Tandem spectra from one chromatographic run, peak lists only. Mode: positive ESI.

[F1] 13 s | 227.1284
Peak m/z:
164.9916 163.9953 110.9602 128.9712 146.9815 127.9735 145.9850 109.9630 192.9877 162.9944
Intensity:
100 83 73 70 68 68 52 49 46 37

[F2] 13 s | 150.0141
Peak m/z:
68.9829 128.0200 86.9931 110.0084 105.0043 82.0143 96.9880 70.9811 100.0255 123.0144
Intensity:
100 94 89 63 37 33 23 14 13 13

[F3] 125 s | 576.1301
Peak m/z:
397.0696 236.0232 254.0345 415.0808 218.0127 327.1010 174.0233 192.0337 210.0435 398.0738
Intensity:
100 96 92 84 81 41 38 37 37 22

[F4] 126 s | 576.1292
Peak m/z:
254.0338 236.0235 415.0813 397.0707 218.0130 192.0335 327.1020 174.0230 210.0452 345.1146
Intensity:
100 88 85 78 73 43 40 33 30 22

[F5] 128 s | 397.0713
Peak m/z:
192.0339 174.0228 210.0438 144.0816 236.0221 254.0340 218.0127 228.0555 217.0973 193.0366
Intensity:
100 95 73 65 51 42 36 34 22 14

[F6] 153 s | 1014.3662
Peak m/z:
243.1345 261.1453 385.1730 257.0426 667.2980 207.0060 974.8887 667.7995 974.3898 262.1474
Intensity:
100 80 60 26 25 24 22 21 18 17

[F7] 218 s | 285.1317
Peak m/z:
285.1318 119.0861 91.0536 225.0916 107.0489 121.0664 93.0707 159.1167 267.1525 121.1027
Intensity:
100 13 12 12 11 11 11 9 9 9

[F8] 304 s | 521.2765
Peak m/z:
519.3126 447.2938 215.1182 197.1274 448.2966 328.2021 197.1095 227.1541 200.1437 169.1327
Intensity:
100 61 16 14 13 13 11 9 8 7

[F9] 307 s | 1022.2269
Peak m/z:
373.2741 355.2637 391.2846 374.2780 356.2667 392.2880 337.2530 817.5821 375.2807 159.1169
Intensity:
100 72 69 26 19 19 9 5 5 3

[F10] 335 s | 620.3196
Peak m/z:
540.0064 477.9881 558.0162 230.0428 475.9939 393.9707 455.9879 620.3181 331.9529 413.9767
Intensity:
100 38 36 24 21 19 19 16 14 13

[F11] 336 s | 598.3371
Peak m/z:
162.0551 208.0605 190.0503 188.0701 337.2525 205.0971 355.2631 163.0588 191.0538 180.1018
Intensity:
100 68 44 15 13 12 11 8 6 6

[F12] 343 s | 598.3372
Peak m/z:
162.0551 208.0604 190.0501 163.0581 209.0650 191.0537 355.2640 337.2486 356.2675 144.0441
Intensity:
100 56 41 12 7 6 4 3 2 1

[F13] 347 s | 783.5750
Peak m/z:
373.2736 355.2632 309.2581 391.2837 374.2769 356.2668 337.2533 310.2614 392.2879 338.2550
Intensity:
100 84 54 41 28 23 21 13 11 6

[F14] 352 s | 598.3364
Peak m/z:
162.0550 208.0603 190.0499 355.2628 356.2664 163.0582 209.0634 191.0531 245.1535 337.2504
Intensity:
100 80 48 46 13 10 10 6 3 2

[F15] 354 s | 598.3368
Peak m/z:
162.0549 208.0604 355.2630 190.0500 146.0601 356.2662 163.0585 209.0640 191.0531 245.1543
Intensity:
100 79 55 53 13 13 10 8 7 4

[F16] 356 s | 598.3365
Peak m/z:
162.0549 208.0604 355.2631 190.0498 356.2663 163.0579 209.0636 191.0533 245.1533 337.2535
Intensity:
100 72 50 47 14 10 9 5 4 2

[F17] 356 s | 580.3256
Peak m/z:
146.0600 192.0648 355.2619 162.0549 174.0545 208.0611 190.0499 356.2653 147.0638 335.2175
Intensity:
100 72 68 65 59 37 21 17 8 8

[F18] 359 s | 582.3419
Peak m/z:
146.0601 192.0656 174.0550 162.0552 208.0601 190.0497 147.0633 355.2632 193.0684 175.0582
Intensity:
100 65 54 24 13 12 9 8 7 6

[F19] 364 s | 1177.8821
Peak m/z:
357.2790 358.2820 375.2890 785.5908 786.5941 339.2682 376.2924 359.2851 767.5803 787.5978
Intensity:
100 50 36 28 16 12 9 6 6 4

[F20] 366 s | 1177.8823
Peak m/z:
357.2788 358.2822 375.2892 785.5906 339.2682 786.5938 376.2928 359.2854 767.5792 373.2735
Intensity:
100 26 17 11 6 5 4 3 2 2

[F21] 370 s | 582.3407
Peak m/z:
146.0600 192.0656 174.0549 355.2628 356.2666 193.0687 147.0635 175.0581 245.1534 128.0491
Intensity:
100 96 70 67 20 12 8 7 5 4

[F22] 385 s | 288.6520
Peak m/z:
233.0809 256.0040 234.0829 184.0733 237.9935 214.9382 125.0009 136.9309 86.0978 111.0432
Intensity:
100 20 18 12 10 9 8 5 5 5

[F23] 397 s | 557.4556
Peak m/z:
557.4562 539.4453 195.0970 123.0421 123.0800 181.0829 521.4403 95.0850 109.1014 105.0685
Intensity:
100 14 13 12 12 12 12 11 11 10

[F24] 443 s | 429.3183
Peak m/z:
165.0909 429.3177 166.0943 137.0956 179.1043 311.2960 123.0443 109.1012 85.0292 167.0962
Intensity:
100 63 13 8 5 5 5 5 4 4

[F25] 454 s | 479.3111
Peak m/z:
479.3112 123.0418 187.0352 123.0807 181.0827 165.0908 327.1973 221.1159 476.3470 179.1053
Intensity:
100 18 16 11 10 9 9 7 7 7

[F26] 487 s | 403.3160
Peak m/z:
403.3155 255.1176 203.0693 123.0410 109.0643 211.0942 97.0649 137.0553 221.0800 123.0799
Intensity:
100 13 12 11 10 9 8 8 8 7

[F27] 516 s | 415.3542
Peak m/z:
151.0739 191.1048 152.0779 123.0785 209.0775 109.1008 123.0408 255.1228 177.0893 123.1170
Intensity:
100 21 16 12 8 8 7 7 7 5

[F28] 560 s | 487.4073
Peak m/z:
487.4069 485.3950 123.0411 209.0761 137.0559 197.0757 223.0925 195.0987 193.0813 181.0834
Intensity:
100 12 11 10 5 5 5 4 4 4

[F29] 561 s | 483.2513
Peak m/z:
123.0409 209.0766 237.1073 181.0811 123.0781 193.0814 223.0899 481.2650 255.1186 235.1293
Intensity:
100 65 58 53 48 47 47 41 40 39

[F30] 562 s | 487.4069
Peak m/z:
487.4077 123.0404 197.0764 209.0774 485.3886 137.0551 255.1166 181.0854 195.0959 123.0787
Intensity:
100 15 15 14 14 9 9 8 8 7

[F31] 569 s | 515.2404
Peak m/z:
123.0408 137.0557 181.0807 197.0755 237.1076 123.0796 283.2592 256.2621 195.0964 193.0824
Intensity:
100 65 59 59 45 44 40 35 33 33

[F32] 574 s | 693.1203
Peak m/z:
693.1177 123.0403 329.1515 385.1786 137.0563 197.0765 133.0830 387.1931 209.0752 193.0824
Intensity:
100 13 11 10 10 9 8 8 8 8

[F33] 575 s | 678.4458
Peak m/z:
678.4440 137.0551 123.0406 329.1523 197.0743 181.0800 195.0970 675.5242 387.1947 223.0892
Intensity:
100 14 13 12 12 9 7 6 6 6

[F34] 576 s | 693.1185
Peak m/z:
693.1190 123.0400 209.0753 255.1177 329.1535 195.0980 137.0551 181.0818 237.1073 197.0763
Intensity:
100 21 13 12 11 11 11 10 9 9

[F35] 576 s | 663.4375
Peak m/z:
663.4324 123.0401 137.0563 197.0758 329.1533 209.0764 181.0802 211.0921 255.1178 117.0894
Intensity:
100 16 16 16 14 12 11 11 10 9

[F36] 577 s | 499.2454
Peak m/z:
123.0401 181.0821 193.0811 195.0970 197.0756 253.1015 295.1495 237.1068 179.0664 209.0752
Intensity:
100 56 37 33 32 32 30 28 27 24

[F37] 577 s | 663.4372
Peak m/z:
663.4332 123.0398 197.0750 329.1509 137.0563 255.1183 661.5153 447.2866 181.0826 209.0749
Intensity:
100 13 10 10 10 9 8 6 6 6

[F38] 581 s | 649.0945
Peak m/z:
649.0917 123.0404 329.1533 255.1168 235.1270 181.0822 647.4489 647.5174 341.1537 195.0966
Intensity:
100 17 11 10 9 9 9 8 7 7

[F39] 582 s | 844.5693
Peak m/z:
844.5696 117.0905 123.0407 447.2868 621.4084 679.4518 389.2495 737.4915 137.0551 175.1310
Intensity:
100 4 4 3 3 3 3 3 3 2

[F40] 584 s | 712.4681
Peak m/z:
712.4636 123.0399 181.0828 137.0560 329.1534 197.0769 133.0847 351.1736 223.0909 237.1073
Intensity:
100 11 8 8 8 6 6 5 5 5

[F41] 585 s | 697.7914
Peak m/z:
697.7884 123.0409 197.0768 137.0558 255.1173 181.0827 211.0913 223.0920 329.1541 253.1004
Intensity:
100 10 9 7 7 6 6 5 5 5

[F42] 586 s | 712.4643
Peak m/z:
712.4637 123.0399 181.0820 197.0758 329.1521 137.0555 133.0833 117.0896 195.0982 237.1064
Intensity:
100 14 13 12 10 8 8 7 7 7

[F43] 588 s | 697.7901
Peak m/z:
697.7888 123.0409 197.0746 329.1526 137.0555 237.1038 255.1180 181.0825 209.0759 207.0946
Intensity:
100 13 10 9 8 7 6 6 6 6

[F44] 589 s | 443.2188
Peak m/z:
123.0394 181.0818 197.0762 255.1165 137.0557 237.1050 183.0603 311.1424 209.0742 121.0613
Intensity:
100 60 52 48 38 37 36 31 30 28

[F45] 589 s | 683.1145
Peak m/z:
683.1121 123.0393 181.0808 209.0758 137.0561 329.1508 195.0977 197.0748 255.1176 193.0819
Intensity:
100 12 10 9 8 8 6 6 6 6

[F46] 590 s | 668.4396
Peak m/z:
668.4366 123.0398 329.1526 255.1145 181.0802 295.1471 137.0554 197.0742 195.0963 209.0757
Intensity:
100 9 8 7 6 6 6 6 5 5

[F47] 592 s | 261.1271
Peak m/z:
261.1277 123.0778 137.0957 121.1002 220.1622 189.0868 165.0901
Intensity:
100 14 11 9 8 6 5

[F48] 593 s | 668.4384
Peak m/z:
668.4384 123.0403 237.1062 329.1512 181.0797 255.1177 137.0549 323.1425 341.1519 311.1396
Intensity:
100 18 13 12 10 10 9 9 9 8

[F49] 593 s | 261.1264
Peak m/z:
261.1273 164.1038 147.0766 123.0747
Intensity:
100 7 6 4

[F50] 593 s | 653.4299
Peak m/z:
653.4271 123.0394 237.1065 181.0801 197.0765 329.1510 137.0565 209.0772 255.1180 311.1426
Intensity:
100 14 9 9 9 7 7 7 6 6

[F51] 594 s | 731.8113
Peak m/z:
731.8098 197.0754 123.0398 209.0750 137.0560 329.1524 255.1155 133.0834 729.5880 117.0901
Intensity:
100 7 7 6 6 5 5 5 4 4

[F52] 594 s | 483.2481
Peak m/z:
123.0396 181.0820 237.1053 235.1264 179.0658 195.0953 193.0806 197.0741 481.2595 209.0763
Intensity:
100 48 43 42 37 36 33 32 31 28

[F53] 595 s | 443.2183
Peak m/z:
123.0400 181.0806 237.1063 255.1178 223.0900 443.2211 183.0621 197.0748 209.0764 235.1269
Intensity:
100 67 65 53 39 39 36 35 34 33

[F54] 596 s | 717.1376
Peak m/z:
717.1346 123.0400 197.0758 669.3943 702.3954 137.0552 89.0594 181.0810 255.1202 329.1553
Intensity:
100 7 6 6 6 5 5 5 4 4

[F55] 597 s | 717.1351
Peak m/z:
717.1350 123.0403 137.0553 715.5641 255.1180 329.1536 702.3890 209.0755 133.0845 181.0803
Intensity:
100 9 6 6 5 5 5 4 4 4

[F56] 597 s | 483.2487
Peak m/z:
123.0394 237.1069 209.0766 137.0560 255.1163 179.0656 181.0807 193.0803 226.2124 163.0701
Intensity:
100 54 39 38 36 36 33 31 29 29

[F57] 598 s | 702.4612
Peak m/z:
702.4593 123.0407 255.1164 329.1516 197.0748 137.0549 211.0903 181.0816 699.5463 237.1054
Intensity:
100 8 6 5 5 4 4 4 4 4

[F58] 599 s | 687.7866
Peak m/z:
687.7843 685.5643 329.1525 123.0407 181.0827 255.1166 197.0762 137.0556 685.4330 237.1073
Intensity:
100 9 9 9 7 7 7 6 6 6

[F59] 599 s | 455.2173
Peak m/z:
123.0400 209.0752 193.0804 237.1060 197.0765 181.0812 267.1138 255.1166 137.0547 195.0969
Intensity:
100 37 37 35 34 34 33 26 25 25

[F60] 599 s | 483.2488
Peak m/z:
123.0397 181.0815 209.0752 481.2354 223.0911 237.1046 177.0878 195.0976 137.0553 235.1273
Intensity:
100 58 52 47 43 43 39 33 33 30

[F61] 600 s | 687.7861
Peak m/z:
687.7841 685.5633 123.0394 329.1508 181.0811 255.1158 197.0763 137.0556 195.0976 193.0810
Intensity:
100 9 8 8 8 6 6 6 5 4

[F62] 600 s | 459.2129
Peak m/z:
123.0391 255.1172 197.0755 181.0812 137.0565 269.1340 123.0789 329.1505 138.0622 121.0615
Intensity:
100 50 44 41 40 32 29 26 26 26

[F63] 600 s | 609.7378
Peak m/z:
609.7360 123.0400 181.0802 209.0745 197.0759 195.0971 137.0558 251.1220 563.3654 447.2892
Intensity:
100 12 7 7 7 6 6 6 5 4

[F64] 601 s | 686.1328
Peak m/z:
123.0403 329.1517 137.0561 181.0820 683.6191 195.0966 209.0751 223.0927 682.7753 682.4364
Intensity:
100 96 83 74 73 69 62 60 60 59

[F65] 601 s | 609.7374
Peak m/z:
609.7350 123.0399 181.0811 195.0973 447.2847 137.0554 255.1171 389.2474 193.0810 197.0766
Intensity:
100 12 9 6 6 5 5 5 5 5

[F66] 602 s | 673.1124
Peak m/z:
673.1087 123.0401 671.5435 329.1526 181.0813 255.1168 197.0759 369.1859 195.0970 209.0765
Intensity:
100 9 8 7 6 6 5 5 5 5

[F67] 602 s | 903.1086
Peak m/z:
903.1085 621.4075 679.4472 737.4921 117.0896 505.3289 447.2851 563.3661 389.2468 795.5285
Intensity:
100 4 3 3 3 2 2 2 2 2

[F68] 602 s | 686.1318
Peak m/z:
123.0393 329.1515 255.1165 181.0807 137.0549 195.0953 209.0760 682.7738 237.1047 325.1577
Intensity:
100 97 74 71 60 56 55 53 49 41

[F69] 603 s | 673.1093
Peak m/z:
673.1078 123.0400 671.3691 671.5424 329.1528 197.0757 181.0800 137.0544 295.1436 237.1070
Intensity:
100 9 8 6 6 5 4 4 3 3

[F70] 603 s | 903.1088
Peak m/z:
903.1079 447.2858 737.4866 621.4026 505.3290 175.1304 117.0896 389.2436 563.3655 679.4446
Intensity:
100 3 3 3 3 3 2 2 2 2

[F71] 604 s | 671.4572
Peak m/z:
123.0399 137.0540 329.1531 197.0756 255.1181 181.0809 195.0968 209.0762 237.1047 669.3357
Intensity:
100 70 65 55 54 54 54 53 52 49

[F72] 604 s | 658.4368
Peak m/z:
658.4327 123.0397 329.1523 209.0747 181.0807 197.0759 137.0562 655.5594 255.1178 447.2885
Intensity:
100 9 8 6 6 5 5 5 4 4

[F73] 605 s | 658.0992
Peak m/z:
658.0974 123.0399 181.0807 655.5474 329.1525 197.0765 255.1151 137.0548 209.0744 656.5529
Intensity:
100 11 7 6 6 6 5 5 5 5

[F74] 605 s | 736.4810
Peak m/z:
736.4792 123.0395 403.1888 209.0771 197.0762 133.0849 255.1144 177.1079 137.0554 329.1538
Intensity:
100 6 4 4 4 4 3 3 3 3

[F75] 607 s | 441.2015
Peak m/z:
123.0396 255.1158 237.1061 209.0750 181.0811 197.0738 193.0792 137.0563 267.1157 195.0945
Intensity:
100 52 45 44 42 39 37 33 26 26

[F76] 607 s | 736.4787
Peak m/z:
736.4781 197.0748 133.0833 123.0402 137.0553 117.0894 329.1519 255.1156 387.1887 177.1093
Intensity:
100 5 4 3 3 3 3 3 2 2

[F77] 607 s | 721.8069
Peak m/z:
721.8035 123.0389 719.4509 403.1860 255.1130 197.0748 195.0967 719.2004 329.1486 237.1065
Intensity:
100 6 4 4 4 4 4 3 3 3

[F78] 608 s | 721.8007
Peak m/z:
721.7994 123.0383 181.0802 197.0740 255.1154 137.0531 329.1503 117.0891 133.0821 195.0955
Intensity:
100 7 4 4 4 3 3 3 3 2

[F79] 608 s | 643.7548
Peak m/z:
643.7531 123.0389 329.1507 197.0740 181.0799 195.0949 209.0731 341.1476 255.1161 193.0789
Intensity:
100 14 11 8 8 8 7 7 6 6

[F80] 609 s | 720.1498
Peak m/z:
123.0403 197.0738 255.1143 403.1855 329.1500 209.0742 175.1291 117.0885 133.0830 716.7954
Intensity:
100 81 76 72 72 67 62 59 56 54

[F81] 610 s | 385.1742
Peak m/z:
255.1135 183.0589 123.0390 181.0788 237.1031 195.0953 197.0730 137.0546 121.0601 179.0636
Intensity:
100 88 79 44 42 32 31 28 26 23

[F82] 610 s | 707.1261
Peak m/z:
707.1244 123.0388 197.0733 329.1471 505.3226 255.1152 175.1294 181.0797 117.0883 137.0544
Intensity:
100 6 6 5 4 4 3 3 3 3

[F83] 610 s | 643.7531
Peak m/z:
643.7532 329.1481 123.0388 197.0738 137.0548 181.0785 209.0748 237.1041 195.0950 341.1473
Intensity:
100 12 11 10 9 7 7 6 6 6

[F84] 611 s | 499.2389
Peak m/z:
123.0394 181.0787 195.0940 197.0732 255.1118 237.1033 193.0798 137.0541 183.0586 251.1184
Intensity:
100 76 51 47 47 47 45 42 40 40

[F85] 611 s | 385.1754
Peak m/z:
255.1143 123.0394 183.0594 197.0760 181.0795 179.1021 195.0950 137.0544 193.0804 121.0599
Intensity:
100 71 62 35 35 30 24 23 20 19

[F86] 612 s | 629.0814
Peak m/z:
629.0795 627.5149 123.0396 329.1514 447.2820 137.0550 181.0799 389.2438 438.2813 237.1056
Intensity:
100 8 8 7 6 5 4 4 4 4

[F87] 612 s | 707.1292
Peak m/z:
707.1278 123.0397 197.0752 329.1490 505.3248 181.0798 137.0547 195.0953 117.0889 255.1147
Intensity:
100 5 4 3 3 2 2 2 2 2

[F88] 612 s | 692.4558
Peak m/z:
692.4520 329.1525 123.0392 197.0757 117.0888 137.0555 387.1896 195.0952 181.0787 385.1759
Intensity:
100 6 6 4 3 3 3 3 3 3

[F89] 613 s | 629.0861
Peak m/z:
629.0847 627.5228 123.0405 197.0758 447.2891 329.1517 505.3275 195.0977 389.2476 467.3036
Intensity:
100 7 6 5 4 4 4 4 3 3

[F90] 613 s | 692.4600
Peak m/z:
692.4573 329.1522 123.0399 181.0823 195.0974 447.2867 255.1168 197.0770 117.0888 389.2443
Intensity:
100 6 5 4 3 3 3 3 3 3

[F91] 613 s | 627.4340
Peak m/z:
624.0273 123.0402 329.1548 389.2469 447.2878 563.3694 237.1074 255.1176 621.4145 505.3307
Intensity:
100 100 73 68 67 62 62 60 59 55

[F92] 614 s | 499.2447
Peak m/z:
123.0405 181.0808 237.1059 137.0565 255.1175 195.0968 197.0771 251.1204 193.0810 209.0771
Intensity:
100 65 53 53 45 44 38 37 35 30

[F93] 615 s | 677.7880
Peak m/z:
677.7845 675.4390 123.0406 197.0786 209.0761 329.1549 675.1866 181.0821 255.1193 675.6875
Intensity:
100 8 6 6 6 5 5 5 4 4

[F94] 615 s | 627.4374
Peak m/z:
123.0406 624.0289 209.0766 255.1170 329.1545 447.2863 193.0835 137.0567 621.4181 197.0768
Intensity:
100 67 65 62 55 52 45 45 44 42

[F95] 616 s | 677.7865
Peak m/z:
677.7858 123.0411 181.0831 329.1562 369.1854 137.0565 675.4354 209.0775 197.0762 211.0918
Intensity:
100 9 5 4 4 4 4 3 3 3

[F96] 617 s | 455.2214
Peak m/z:
123.0412 209.0772 183.0610 137.0579 197.0763 255.1192 193.0818 223.0936 453.2087 165.0498
Intensity:
100 61 34 32 32 29 28 28 27 25

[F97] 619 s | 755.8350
Peak m/z:
755.8343 123.0410 181.0810 237.1098 197.0778 89.0600 195.0989 137.0563 447.2852 255.1197
Intensity:
100 4 4 4 4 3 3 3 2 2

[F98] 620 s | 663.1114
Peak m/z:
663.1113 197.0780 123.0420 181.0830 563.3743 255.1179 329.1565 433.2739 209.0755 341.1556
Intensity:
100 6 5 5 3 3 3 3 3 3

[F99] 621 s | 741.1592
Peak m/z:
741.1586 123.0412 137.0567 255.1195 237.1089 181.0818 195.0981 490.3099 329.1541 133.0844
Intensity:
100 5 4 3 3 3 3 2 2 2

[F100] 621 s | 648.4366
Peak m/z:
648.4351 123.0419 329.1557 181.0830 255.1176 645.5312 389.2496 447.2899 409.2649 563.3741
Intensity:
100 7 7 5 4 4 4 4 3 3

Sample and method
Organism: Mus musculus
Mass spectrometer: maXis
Preparation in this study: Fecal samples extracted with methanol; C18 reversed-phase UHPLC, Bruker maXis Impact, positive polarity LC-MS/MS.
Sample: material: feces; method: C18 RP-UHPLC, positive mode, maXis Impact; extract: methanol
Data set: SEED Mouse Fecal
Repository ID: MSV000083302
